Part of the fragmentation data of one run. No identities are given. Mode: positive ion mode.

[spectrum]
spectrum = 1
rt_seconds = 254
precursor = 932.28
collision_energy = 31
mass | Relative
:--- | :---
538.11 | 17
637.05 | 33
689.42 | 3
693.48 | 3
707.22 | 17
708.22 | 3
738.60 | 44
750.55 | 2
759.31 | 3
759.98 | 3
794.95 | 9
795.56 | 3
858.67 | 38
859.75 | 2
860.88 | 2
864.55 | 100
865.43 | 9
866.35 | 3

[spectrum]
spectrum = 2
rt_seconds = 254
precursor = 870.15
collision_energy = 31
mass | Relative
:--- | :---
424.41 | 9
523.45 | 12
566.08 | 12
582.37 | 26
631.78 | 9
740.33 | 29
741.57 | 9
762.45 | 15
766.71 | 100
767.83 | 9
775.38 | 12
791.55 | 12
799.43 | 14
811.22 | 9
813.70 | 21
814.34 | 10
817.13 | 22
818.03 | 17
832.15 | 9
836.77 | 21
838.08 | 17
842.24 | 31
851.47 | 11
852.45 | 13
853.38 | 19
854.38 | 13
856.22 | 25
857.04 | 25

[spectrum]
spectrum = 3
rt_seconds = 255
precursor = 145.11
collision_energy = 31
mass | Relative
:--- | :---
85.10 | 100
86.16 | 6
99.10 | 5
103.20 | 5
126.16 | 2
127.10 | 59

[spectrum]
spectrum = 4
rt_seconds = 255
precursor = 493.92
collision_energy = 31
mass | Relative
:--- | :---
273.60 | 2
305.86 | 2
320.54 | 2
335.18 | 3
349.74 | 2
476.52 | 2
482.31 | 100

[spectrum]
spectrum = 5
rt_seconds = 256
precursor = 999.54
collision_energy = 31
mass | Relative
:--- | :---
501.21 | 6
548.31 | 2
557.93 | 5
803.66 | 3
806.43 | 3
870.58 | 2
871.91 | 3
875.98 | 11
888.37 | 3
905.23 | 2
911.86 | 3
917.89 | 15
923.70 | 4
932.54 | 48
933.87 | 3
934.62 | 6
935.75 | 3
949.39 | 10
950.04 | 12
954.95 | 4
955.60 | 100
957.19 | 2
980.63 | 2
983.88 | 4

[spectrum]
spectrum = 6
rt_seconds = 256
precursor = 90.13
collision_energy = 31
mass | Relative
:--- | :---
58.14 | 3
61.16 | 16
62.04 | 33
72.13 | 100
73.12 | 6

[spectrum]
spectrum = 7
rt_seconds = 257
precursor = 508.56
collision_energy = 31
mass | Relative
:--- | :---
221.17 | 2
229.71 | 2
251.53 | 2
273.68 | 3
291.20 | 2
295.42 | 2
305.93 | 4
320.33 | 2
335.12 | 3
349.78 | 4
497.05 | 100

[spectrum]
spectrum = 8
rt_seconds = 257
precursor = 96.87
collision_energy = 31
mass | Relative
:--- | :---
55.13 | 52
57.32 | 10
67.48 | 13
68.26 | 26
69.08 | 76
77.92 | 10
79.07 | 100

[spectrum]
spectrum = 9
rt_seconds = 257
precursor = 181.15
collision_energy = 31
mass | Relative
:--- | :---
132.33 | 6
133.16 | 62
134.13 | 100
135.12 | 25
148.97 | 22
161.03 | 2
162.03 | 4
163.10 | 6

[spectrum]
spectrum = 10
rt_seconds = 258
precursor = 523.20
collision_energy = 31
mass | Relative
:--- | :---
221.11 | 3
229.63 | 3
243.06 | 3
251.53 | 4
273.58 | 3
285.53 | 2
291.25 | 3
295.35 | 2
300.06 | 2
305.84 | 5
320.53 | 5
335.25 | 4
349.74 | 3
364.49 | 3
393.78 | 2
488.08 | 2
497.08 | 2
502.83 | 4
511.65 | 100

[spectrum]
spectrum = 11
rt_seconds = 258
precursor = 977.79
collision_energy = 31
mass | Relative
:--- | :---
806.25 | 46
835.40 | 34
885.97 | 37
891.26 | 35
903.62 | 52
904.82 | 38
910.68 | 59
913.82 | 53
915.05 | 42
916.69 | 76
925.47 | 72
932.33 | 73
933.09 | 43
934.12 | 96
938.83 | 31
939.71 | 34
943.68 | 58
946.78 | 56
947.56 | 42
950.83 | 66
954.16 | 65
958.65 | 44
959.67 | 100
960.71 | 40
961.56 | 84
963.10 | 50
963.84 | 38
965.17 | 32

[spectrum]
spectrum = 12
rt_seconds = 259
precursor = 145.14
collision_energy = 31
mass | Relative
:--- | :---
85.10 | 100
86.11 | 6
99.06 | 4
103.15 | 5
127.08 | 55

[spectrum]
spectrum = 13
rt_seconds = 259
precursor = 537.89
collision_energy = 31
mass | Relative
:--- | :---
199.16 | 2
221.22 | 4
229.57 | 3
243.12 | 3
251.46 | 5
273.44 | 5
276.41 | 2
285.60 | 2
291.22 | 3
295.55 | 3
300.14 | 2
305.86 | 5
314.91 | 3
317.65 | 3
320.55 | 4
329.58 | 3
335.17 | 5
349.76 | 4
379.12 | 2
496.91 | 2
502.69 | 4
511.93 | 2
517.42 | 5
526.37 | 100

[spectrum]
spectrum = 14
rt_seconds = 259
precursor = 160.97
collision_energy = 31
mass | Relative
:--- | :---
87.08 | 100
129.01 | 3

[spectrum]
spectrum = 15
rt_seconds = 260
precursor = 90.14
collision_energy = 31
mass | Relative
:--- | :---
60.82 | 3
61.83 | 45
72.04 | 100
73.21 | 6

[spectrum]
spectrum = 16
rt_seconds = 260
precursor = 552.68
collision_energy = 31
mass | Relative
:--- | :---
177.20 | 2
199.11 | 2
221.13 | 5
229.53 | 5
243.08 | 3
251.51 | 7
265.13 | 3
273.73 | 6
276.54 | 3
285.52 | 3
291.16 | 3
295.54 | 3
305.85 | 6
314.97 | 3
317.61 | 4
320.45 | 7
335.22 | 6
349.74 | 4
364.35 | 4
378.91 | 3
511.60 | 5
517.38 | 5
526.32 | 3
531.98 | 5
541.02 | 100
542.38 | 2

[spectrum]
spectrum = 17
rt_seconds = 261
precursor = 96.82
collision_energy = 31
mass | Relative
:--- | :---
55.09 | 52
56.09 | 8
66.93 | 23
68.29 | 27
69.23 | 100
79.25 | 53
82.30 | 7
87.99 | 14

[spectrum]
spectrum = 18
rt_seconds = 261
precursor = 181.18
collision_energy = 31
mass | Relative
:--- | :---
132.31 | 5
133.17 | 61
134.13 | 100
135.14 | 28
136.13 | 2
149.06 | 20
161.97 | 4
163.06 | 6

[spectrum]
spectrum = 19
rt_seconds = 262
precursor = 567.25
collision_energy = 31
mass | Relative
:--- | :---
177.12 | 4
199.17 | 4
221.10 | 8
229.64 | 5
242.98 | 5
251.64 | 8
273.53 | 8
285.34 | 3
291.13 | 5
295.50 | 6
300.15 | 4
305.81 | 8
314.85 | 4
317.65 | 5
320.46 | 6
335.19 | 7
339.38 | 3
343.96 | 3
349.76 | 7
364.56 | 4
379.06 | 3
408.34 | 3
526.15 | 6
532.10 | 7
540.75 | 3
546.69 | 7
549.47 | 3
555.70 | 100

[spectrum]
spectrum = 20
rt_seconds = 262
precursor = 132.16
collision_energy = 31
mass | Relative
:--- | :---
86.09 | 100
104.11 | 2
113.07 | 2

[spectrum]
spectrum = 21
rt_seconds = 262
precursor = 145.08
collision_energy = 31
mass | Relative
:--- | :---
85.10 | 100
86.08 | 6
99.07 | 4
103.12 | 5
127.06 | 52

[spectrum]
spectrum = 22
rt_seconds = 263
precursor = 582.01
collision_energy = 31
mass | Relative
:--- | :---
199.11 | 4
221.23 | 10
229.64 | 8
243.08 | 6
251.55 | 10
264.99 | 5
270.85 | 4
273.51 | 8
285.57 | 4
291.26 | 7
295.51 | 8
300.23 | 6
305.93 | 13
314.92 | 5
317.39 | 6
320.42 | 8
329.54 | 5
335.29 | 11
349.83 | 7
353.08 | 4
364.48 | 8
379.03 | 6
540.47 | 3
541.31 | 5
546.75 | 12
555.59 | 6
561.52 | 11
570.43 | 100

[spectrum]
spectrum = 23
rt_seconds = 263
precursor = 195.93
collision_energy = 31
mass | Relative
:--- | :---
137.12 | 5
138.17 | 2
149.16 | 3
150.09 | 3
151.06 | 5
153.16 | 3
154.07 | 10
163.91 | 100
167.12 | 3
168.08 | 3
177.19 | 9
178.13 | 13
179.05 | 4

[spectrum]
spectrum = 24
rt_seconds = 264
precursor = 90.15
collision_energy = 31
mass | Relative
:--- | :---
60.85 | 2
61.49 | 14
62.13 | 27
72.03 | 100
73.18 | 5

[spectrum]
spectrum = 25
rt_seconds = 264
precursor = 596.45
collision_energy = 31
mass | Relative
:--- | :---
199.19 | 8
221.09 | 11
229.85 | 6
243.02 | 7
251.50 | 12
265.12 | 9
270.96 | 7
273.54 | 11
276.55 | 4
285.39 | 8
291.20 | 10
295.47 | 9
300.18 | 6
305.85 | 9
317.80 | 4
320.57 | 12
335.16 | 14
344.08 | 4
349.90 | 9
364.47 | 9
379.15 | 8
393.93 | 6
555.06 | 5
555.87 | 4
561.45 | 10
576.15 | 17
579.24 | 4
585.07 | 100

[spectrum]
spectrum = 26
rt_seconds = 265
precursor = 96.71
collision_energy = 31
mass | Relative
:--- | :---
55.07 | 47
67.15 | 4
68.13 | 3
69.18 | 100
79.26 | 14

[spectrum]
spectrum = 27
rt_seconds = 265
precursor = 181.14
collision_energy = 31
mass | Relative
:--- | :---
132.33 | 5
133.17 | 65
134.13 | 100
135.12 | 23
149.00 | 22
160.88 | 2
162.07 | 5
163.08 | 5

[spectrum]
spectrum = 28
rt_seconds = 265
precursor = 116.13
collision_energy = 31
mass | Relative
:--- | :---
70.09 | 100
84.16 | 8

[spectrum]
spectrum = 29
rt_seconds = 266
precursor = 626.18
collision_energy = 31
mass | Relative
:--- | :---
199.17 | 8
207.63 | 10
221.04 | 16
229.54 | 14
243.01 | 12
251.58 | 21
265.12 | 9
273.53 | 25
285.48 | 11
291.29 | 13
295.07 | 10
295.68 | 15
305.88 | 17
314.82 | 9
317.43 | 12
320.47 | 19
329.61 | 8
335.10 | 19
349.70 | 15
364.46 | 8
378.98 | 8
525.90 | 8
584.69 | 13
590.94 | 17
599.60 | 10
605.43 | 22
608.37 | 8
614.37 | 100

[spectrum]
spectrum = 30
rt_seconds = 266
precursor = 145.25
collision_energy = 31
mass | Relative
:--- | :---
85.12 | 100
86.12 | 7
99.10 | 4
103.15 | 4
127.05 | 54

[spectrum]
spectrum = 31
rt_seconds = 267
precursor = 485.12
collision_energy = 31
mass | Relative
:--- | :---
221.16 | 25
229.48 | 14
243.05 | 18
251.66 | 18
256.28 | 19
265.07 | 13
270.97 | 23
285.43 | 31
295.62 | 23
300.17 | 30
305.88 | 14
306.77 | 18
314.87 | 31
317.63 | 27
328.65 | 19
329.40 | 22
335.08 | 16
339.61 | 29
344.15 | 20
350.54 | 26
361.81 | 21
372.74 | 14
383.54 | 15
394.56 | 17
454.22 | 15
465.32 | 14
472.10 | 100
476.18 | 29

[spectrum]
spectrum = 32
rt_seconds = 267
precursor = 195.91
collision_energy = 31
mass | Relative
:--- | :---
89.11 | 3
133.14 | 3
134.14 | 4
135.11 | 4
136.18 | 2
137.08 | 7
138.14 | 4
149.10 | 5
150.08 | 3
151.06 | 11
152.10 | 2
153.06 | 3
154.07 | 13
159.25 | 2
163.14 | 16
163.97 | 100
167.06 | 5
168.13 | 6
177.07 | 15
178.07 | 21
179.00 | 6

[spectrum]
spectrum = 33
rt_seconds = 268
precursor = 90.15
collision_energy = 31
mass | Relative
:--- | :---
57.25 | 3
61.28 | 18
62.08 | 32
72.05 | 100
73.09 | 5
90.08 | 4

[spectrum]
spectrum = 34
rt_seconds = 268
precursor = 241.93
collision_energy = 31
mass | Relative
:--- | :---
225.10 | 100

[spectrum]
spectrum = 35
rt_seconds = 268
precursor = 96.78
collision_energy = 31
mass | Relative
:--- | :---
55.15 | 100
69.13 | 58
79.13 | 38
96.97 | 3

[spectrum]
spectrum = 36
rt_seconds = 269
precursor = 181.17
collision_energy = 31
mass | Relative
:--- | :---
132.21 | 3
133.17 | 62
134.15 | 100
135.13 | 26
136.13 | 2
148.97 | 15
161.96 | 4
163.10 | 4

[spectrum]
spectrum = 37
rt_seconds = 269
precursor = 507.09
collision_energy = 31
mass | Relative
:--- | :---
199.20 | 27
221.12 | 43
229.72 | 19
251.53 | 19
256.36 | 19
270.99 | 26
273.57 | 21
285.58 | 45
295.63 | 22
300.10 | 37
305.82 | 24
306.78 | 23
314.74 | 73
328.69 | 35
335.30 | 28
339.49 | 49
344.12 | 45
350.40 | 76
361.47 | 28
383.62 | 20
405.48 | 25
431.83 | 31
476.26 | 28
487.67 | 28
489.34 | 28
490.26 | 19
494.01 | 100
498.13 | 39

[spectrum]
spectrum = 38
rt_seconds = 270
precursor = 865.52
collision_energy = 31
mass | Relative
:--- | :---
541.80 | 3
542.45 | 12
579.15 | 4
608.81 | 2
665.33 | 3
674.41 | 3
707.21 | 15
708.28 | 2
723.23 | 2
748.25 | 3
754.13 | 20
776.75 | 3
777.72 | 3
783.97 | 10
791.92 | 3
797.85 | 7
815.35 | 3
816.27 | 3
821.78 | 100
822.85 | 5
823.94 | 5
832.29 | 2
842.32 | 2
847.54 | 2

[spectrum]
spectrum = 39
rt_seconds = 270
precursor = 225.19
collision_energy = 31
mass | Relative
:--- | :---
119.12 | 7
133.12 | 100
134.12 | 10
161.13 | 42
162.19 | 6
165.03 | 11
174.08 | 22
175.12 | 3
177.16 | 3
179.17 | 4
189.07 | 6
192.14 | 3
207.10 | 55
208.19 | 6

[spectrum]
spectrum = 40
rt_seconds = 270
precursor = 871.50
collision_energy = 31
mass | Relative
:--- | :---
759.34 | 14
779.02 | 18
788.27 | 42
789.19 | 15
801.82 | 16
805.66 | 14
811.09 | 16
812.78 | 22
816.37 | 15
819.48 | 22
825.08 | 16
826.13 | 90
827.16 | 78
828.04 | 26
830.79 | 21
831.81 | 18
836.94 | 42
837.95 | 49
843.51 | 38
848.16 | 32
852.01 | 45
853.30 | 33
854.10 | 23
855.40 | 100
858.29 | 47
859.06 | 15
860.03 | 26
860.76 | 16

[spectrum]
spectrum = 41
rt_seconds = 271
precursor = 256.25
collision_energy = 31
mass | Relative
:--- | :---
129.01 | 10
130.34 | 11
141.19 | 14
191.13 | 11
194.24 | 17
195.13 | 10
197.11 | 14
198.28 | 13
199.15 | 19
209.13 | 45
210.09 | 36
211.11 | 35
212.23 | 22
212.94 | 36
214.06 | 10
219.17 | 11
222.97 | 36
224.00 | 36
225.00 | 37
227.05 | 99
228.21 | 18
229.08 | 26
237.12 | 100
238.10 | 76
239.19 | 64
240.15 | 15
243.09 | 13
256.17 | 17

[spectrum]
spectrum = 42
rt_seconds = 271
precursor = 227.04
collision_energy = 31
mass | Relative
:--- | :---
119.12 | 4
120.20 | 5
133.14 | 67
134.13 | 86
135.17 | 5
161.14 | 23
162.16 | 42
163.14 | 3
165.21 | 3
166.07 | 8
167.13 | 6
174.16 | 13
175.14 | 22
178.22 | 4
179.18 | 3
180.05 | 4
181.08 | 3
190.25 | 6
191.17 | 3
193.11 | 3
194.11 | 2
195.25 | 6
208.11 | 65
209.11 | 100

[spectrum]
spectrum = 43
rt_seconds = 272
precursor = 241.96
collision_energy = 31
mass | Relative
:--- | :---
225.10 | 100

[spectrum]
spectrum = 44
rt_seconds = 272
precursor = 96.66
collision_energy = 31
mass | Relative
:--- | :---
55.04 | 72
69.13 | 100
79.05 | 8

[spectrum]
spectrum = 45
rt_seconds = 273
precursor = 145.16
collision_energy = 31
mass | Relative
:--- | :---
85.12 | 100
86.15 | 6
99.08 | 4
103.10 | 5
127.03 | 55

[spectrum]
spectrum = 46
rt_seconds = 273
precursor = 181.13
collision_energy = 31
mass | Relative
:--- | :---
132.19 | 3
133.15 | 59
134.14 | 100
135.10 | 23
138.16 | 2
149.02 | 21
161.07 | 2
161.99 | 4
163.09 | 4

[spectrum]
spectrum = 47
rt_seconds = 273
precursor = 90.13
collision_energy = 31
mass | Relative
:--- | :---
57.15 | 3
61.21 | 17
62.10 | 29
72.05 | 100
73.01 | 6
90.16 | 2

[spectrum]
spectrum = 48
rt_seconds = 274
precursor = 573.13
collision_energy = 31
mass | Relative
:--- | :---
221.09 | 100
243.01 | 67
251.50 | 84
256.24 | 60
265.00 | 62
273.50 | 68
285.72 | 85
295.60 | 69
300.23 | 93
305.92 | 92
314.80 | 77
317.61 | 78
320.59 | 74
328.75 | 61
329.66 | 69
335.14 | 84
339.69 | 79
343.99 | 77
350.87 | 66
361.69 | 98
364.28 | 75
365.95 | 61
372.73 | 67
383.58 | 73
387.86 | 82
542.41 | 74
553.45 | 63
560.16 | 92

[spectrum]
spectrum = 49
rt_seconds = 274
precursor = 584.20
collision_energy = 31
mass | Relative
:--- | :---
221.15 | 87
229.61 | 55
243.06 | 63
251.50 | 56
265.27 | 49
270.78 | 90
273.77 | 67
285.52 | 85
291.18 | 59
295.89 | 52
300.30 | 91
305.80 | 53
314.88 | 54
317.67 | 70
320.54 | 95
328.89 | 77
335.21 | 64
339.72 | 67
343.88 | 79
349.82 | 73
361.61 | 85
364.40 | 80
365.83 | 100
377.06 | 49
383.43 | 59
394.77 | 55
399.03 | 51
553.36 | 89

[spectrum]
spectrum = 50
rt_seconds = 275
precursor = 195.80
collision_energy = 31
mass | Relative
:--- | :---
89.09 | 4
91.16 | 2
105.01 | 3
133.16 | 4
134.22 | 3
135.08 | 4
136.20 | 3
137.07 | 11
138.19 | 5
139.16 | 2
149.05 | 6
150.08 | 5
151.07 | 34
152.10 | 3
153.12 | 6
154.09 | 18
159.16 | 3
163.14 | 32
164.00 | 100
165.13 | 4
167.07 | 7
168.14 | 6
177.07 | 20
178.14 | 23
179.03 | 7
181.49 | 2

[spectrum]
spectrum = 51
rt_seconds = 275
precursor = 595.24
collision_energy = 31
mass | Relative
:--- | :---
221.25 | 75
242.99 | 50
251.54 | 49
273.57 | 72
285.68 | 69
291.24 | 45
295.66 | 73
300.24 | 92
305.86 | 75
317.64 | 73
320.49 | 62
328.76 | 52
329.54 | 76
335.13 | 90
339.63 | 52
344.06 | 86
349.83 | 100
350.75 | 48
354.77 | 46
361.56 | 51
376.90 | 54
383.74 | 53
387.92 | 45
393.96 | 85
568.69 | 71
575.26 | 59
579.73 | 68
582.08 | 53

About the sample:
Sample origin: Rattus norvegicus
Mass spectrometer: Thermo Q Exactive Orbitrap
Method: positive mode, reversed phase C18-PFP
Material: brain tissue
Run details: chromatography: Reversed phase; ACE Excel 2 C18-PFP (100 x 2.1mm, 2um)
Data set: Cocaine administration and withdrawal
Accession: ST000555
